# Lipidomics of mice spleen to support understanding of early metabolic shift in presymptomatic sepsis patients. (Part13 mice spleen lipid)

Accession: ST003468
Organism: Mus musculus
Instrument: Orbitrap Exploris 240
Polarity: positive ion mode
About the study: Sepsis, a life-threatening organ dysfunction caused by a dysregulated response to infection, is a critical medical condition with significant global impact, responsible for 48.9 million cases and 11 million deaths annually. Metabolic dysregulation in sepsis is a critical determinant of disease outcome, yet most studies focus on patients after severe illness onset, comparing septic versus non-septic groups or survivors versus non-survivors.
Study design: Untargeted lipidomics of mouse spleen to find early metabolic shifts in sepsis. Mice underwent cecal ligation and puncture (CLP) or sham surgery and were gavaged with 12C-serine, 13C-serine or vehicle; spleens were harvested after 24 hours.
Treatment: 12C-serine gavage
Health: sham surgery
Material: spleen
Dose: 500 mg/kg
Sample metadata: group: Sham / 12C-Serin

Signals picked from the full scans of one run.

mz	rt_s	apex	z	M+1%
730.539	571	4.3e5	-	-
864.265	571	4.1e5	-	-
742.196	571	3.7e5	1	68
987.546	571	3.4e5	-	-
682.543	571	2.6e5	-	-
980.517	571	2.3e5	-	-
860.513	571	2.3e5	-	-
860.330	572	7.3e5	1	64
798.599	572	5.8e5	-	-
203.081	572	4.3e5	-	-
851.253	572	3.7e5	-	-
970.294	572	3.3e5	-	-
438.379	572	2.5e5	-	-
355.070	572	2.5e5	-	-
878.340	572	2.2e5	-	-
732.549	572	2.1e5	-	-
893.214	572	4.7e5	-	-
781.063	572	2.4e5	-	-
891.210	573	6.7e5	-	-
852.248	573	3.7e5	-	-
802.162	573	3.6e5	-	-
859.305	573	3.2e5	-	-
839.211	573	2.7e5	1	80
886.632	573	2.5e5	-	-
744.197	573	2.1e5	-	-
846.311	574	2.3e6	1	78
927.250	574	2.1e6	1	91
955.284	574	9.5e5	-	-
983.313	574	8.9e5	1	88
874.343	574	8.3e5	1	79
968.294	574	4.5e5	-	-
741.193	574	4.4e5	-	-
865.267	574	3.7e5	1	63
819.178	574	3.4e5	1	79
799.602	574	2.9e5	-	-
986.308	574	2.7e5	-	-
939.231	574	2.1e5	-	-
926.251	574	2.1e6	-	-
783.638	574	1.5e6	-	-
801.160	574	4.1e5	-	-
900.182	574	3.0e5	-	-
299.062	574	2.8e5	-	-
933.203	574	2.3e5	-	-
948.178	574	2.1e5	1	90
954.283	575	8.9e5	-	-
924.217	576	1.1e6	-	-
923.219	576	1.0e6	-	-
956.281	576	7.9e5	1	64
690.263	576	3.3e5	1	34
982.311	576	9.3e5	-	-
969.298	576	2.8e5	-	-
947.181	576	2.2e5	-	-
762.548	577	6.7e5	1	44
784.640	577	6.3e5	1	41
985.310	577	4.5e5	-	-
1001.270	577	4.3e5	-	-
1003.261	577	2.6e5	-	-
1046.204	578	3.8e5	1	68
774.541	578	3.3e5	-	-
1000.269	578	4.2e5	-	-
1002.267	579	4.5e5	-	-
1044.202	580	4.0e5	-	-
812.545	581	2.3e5	-	-
596.573	581	5.4e5	-	-
582.556	581	2.5e5	-	-
597.568	581	2.3e5	-	-
576.475	583	1.7e6	1	41
1098.013	583	9.6e5	1	67
863.637	583	6.1e5	-	-
597.596	583	4.0e5	-	-
1160.233	583	2.8e5	-	-
780.584	583	2.2e5	-	-
732.590	584	1.4e6	1	49
598.597	584	2.5e5	-	-
865.640	585	4.1e5	1	59
830.073	585	3.1e5	-	-
648.463	585	2.6e5	-	-
925.271	585	1.0e6	-	-
779.576	585	6.8e5	-	-
1370.095	585	6.5e5	1	78
869.653	585	4.9e5	1	47
895.558	585	4.1e5	-	-
1108.167	585	4.1e5	1	55
1161.234	585	3.7e5	1	104
962.539	585	3.2e5	1	66
969.571	585	2.7e5	-	-
1133.204	585	2.5e5	-	-
426.342	585	2.3e5	-	-
824.612	585	2.2e5	-	-
781.585	585	2.1e5	-	-
815.536	586	7.7e5	1	37
424.778	586	6.5e5	-	-
830.503	586	4.3e5	-	-
917.557	586	3.3e5	-	-
1037.565	586	2.1e5	-	-
710.394	586	2.0e5	-	-
1104.171	587	1.0e6	1	94
647.457	587	5.0e5	-	-
851.560	587	3.1e5	-	-
790.609	587	3.0e5	-	-
898.490	587	2.4e5	-	-
821.047	587	2.3e5	-	-
737.544	587	2.2e5	-	-
228.105	587	2.2e5	-	-
344.228	587	2.1e5	-	-
778.576	587	1.5e6	-	-
720.550	587	7.7e5	1	46
868.654	587	3.5e5	-	-
572.437	587	2.1e5	-	-
894.556	588	8.0e5	-	-
203.086	588	6.1e5	-	-
927.270	588	6.0e5	-	-
833.086	588	4.3e5	-	-
966.560	588	3.7e5	1	66
994.559	588	3.6e5	1	55
829.575	588	3.6e5	1	57
202.653	588	3.5e5	-	-
821.588	588	2.7e5	2	124
884.692	588	2.7e5	-	-
554.175	588	2.1e5	-	-
900.571	589	5.3e5	1	57
371.241	589	4.2e5	-	-
892.543	589	3.3e5	-	-
836.515	589	3.1e5	-	-
890.538	589	3.0e5	-	-
970.574	589	2.9e5	-	-
425.280	589	2.5e5	-	-
239.149	589	2.3e5	-	-
814.535	589	1.5e6	-	-
924.270	589	1.2e6	-	-
811.525	589	6.7e5	-	-
1028.171	589	3.0e5	-	-
802.574	589	2.7e5	-	-
876.503	589	2.5e5	-	-
565.353	589	2.5e5	-	-
686.549	589	2.2e5	-	-
824.556	590	8.3e5	1	46
883.688	590	3.5e5	-	-
809.586	591	1.4e6	-	-
858.598	591	7.7e5	1	62
482.493	591	2.9e5	1	43
846.639	591	2.1e5	-	-
890.282	591	1.0e6	1	79
702.544	591	4.3e5	1	51
1029.170	591	2.2e5	-	-
950.249	592	1.9e6	1	91
915.117	592	1.3e6	1	80
877.158	592	6.1e5	1	73
899.139	592	6.0e5	1	78
940.231	592	5.7e5	-	-
424.363	592	2.1e5	-	-
818.567	593	6.0e5	1	47
920.202	593	3.7e5	1	88
936.233	593	2.3e6	1	82
821.626	593	2.1e5	-	-
692.523	594	1.2e6	1	39
809.654	595	5.6e5	-	-
1048.203	595	3.6e5	1	34
919.115	595	3.2e5	-	-
941.232	595	2.6e5	-	-
1045.205	595	8.7e5	-	-
1073.235	595	2.4e5	1	84
815.215	597	4.4e5	-	-
850.250	597	4.1e5	-	-
817.214	597	2.9e5	1	54
1072.234	597	2.3e5	-	-
1100.267	597	2.9e5	1	110
582.510	598	3.3e5	1	36
587.465	598	3.0e5	1	40
816.214	599	3.5e5	-	-
603.439	599	2.3e5	1	53
796.621	601	1.0e6	1	50
782.608	603	3.0e5	-	-
1032.277	604	2.8e5	1	65
1058.311	605	3.8e5	1	97
750.544	605	1.5e6	1	48
760.238	605	4.9e5	1	68
1002.247	606	4.0e5	1	88
733.623	606	3.7e5	1	33
1056.625	607	2.1e5	1	104
1044.295	609	3.3e5	1	61
586.521	609	2.5e5	1	48
1031.279	609	3.1e5	-	-
726.543	610	8.6e5	1	50
564.535	610	3.4e5	-	-
876.572	611	2.4e5	-	-
1012.268	611	2.5e6	1	93
748.586	611	1.5e6	1	47
794.607	611	9.8e5	1	48
1040.300	611	8.3e5	1	89
1005.167	611	6.5e5	1	89
1043.300	611	5.0e5	-	-
728.604	611	4.3e5	1	49
787.508	611	3.4e5	-	-
412.778	611	2.7e5	-	-
1026.283	612	8.9e5	1	93
870.553	612	4.4e5	1	57
824.557	613	6.3e5	1	49
991.187	613	2.9e5	1	64
990.189	613	2.8e5	-	-
